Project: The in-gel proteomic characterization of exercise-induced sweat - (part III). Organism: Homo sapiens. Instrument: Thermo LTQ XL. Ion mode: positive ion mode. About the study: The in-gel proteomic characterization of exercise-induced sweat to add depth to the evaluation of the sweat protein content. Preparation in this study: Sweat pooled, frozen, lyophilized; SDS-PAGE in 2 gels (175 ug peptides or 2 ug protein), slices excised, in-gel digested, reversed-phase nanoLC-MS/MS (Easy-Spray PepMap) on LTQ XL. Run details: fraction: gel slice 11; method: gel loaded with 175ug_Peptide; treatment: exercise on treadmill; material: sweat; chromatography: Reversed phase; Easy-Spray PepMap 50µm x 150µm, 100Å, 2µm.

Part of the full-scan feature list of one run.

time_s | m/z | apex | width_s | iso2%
2700 | 1116.183 | 6.1e5 | 28 | -
2700 | 1115.982 | 5.5e5 | 28 | -
2700 | 1116.382 | 4.3e5 | 76 | -
2700 | 1116.583 | 3.5e5 | 28 | -
2700 | 1115.782 | 3.3e5 | 28 | -
2700 | 1016.542 | 1.1e5 | 74 | -
2700 | 930.153 | 1.0e5 | 28 | -
2700 | 787.951 | 9.0e4 | 76 | -
2700 | 1114.586 | 9.0e4 | 55 | -
2700 | 1114.836 | 8.9e4 | 85 | -
2700 | 930.487 | 8.4e4 | 28 | -
2700 | 1147.098 | 8.0e4 | 28 | -
2700 | 1146.846 | 7.0e4 | 76 | -
2700 | 929.986 | 5.3e4 | 85 | -
2700 | 844.493 | 5.0e4 | 28 | -
2700 | 1115.336 | 4.4e4 | 76 | -
2700 | 1394.726 | 3.7e4 | 28 | -
2700 | 959.028 | 3.3e4 | 66 | -
2700 | 1071.819 | 3.2e4 | 28 | -
2700 | 1114.337 | 3.2e4 | 28 | -
2700 | 1216.779 | 2.9e4 | 36 | -
2700 | 902.007 | 2.6e4 | 74 | -
2700 | 1039.557 | 2.4e4 | 76 | -
2700 | 1072.070 | 2.3e4 | 28 | -
2700 | 1394.477 | 2.0e4 | 85 | -
2700 | 1217.028 | 2.0e4 | 55 | -
2700 | 1175.366 | 1.9e4 | 94 | -
2700 | 1110.976 | 1.9e4 | 36 | -
2700 | 1072.319 | 1.9e4 | 66 | -
2700 | 985.044 | 1.9e4 | 28 | -
2700 | 1621.701 | 1.4e4 | 46 | -
2700 | 1072.572 | 1.3e4 | 57 | -
2700 | 1622.701 | 1.2e4 | 55 | -
2700 | 1623.040 | 1.2e4 | 36 | -
2700 | 1205.374 | 1.1e4 | 38 | -
2700 | 755.952 | 1.0e4 | 38 | -
2709 | 844.995 | 2.2e4 | 76 | -
2719 | 869.963 | 3.2e4 | 48 | -
2719 | 366.140 | 1.6e4 | 331 | -
2719 | 1226.652 | 1.2e4 | 38 | -
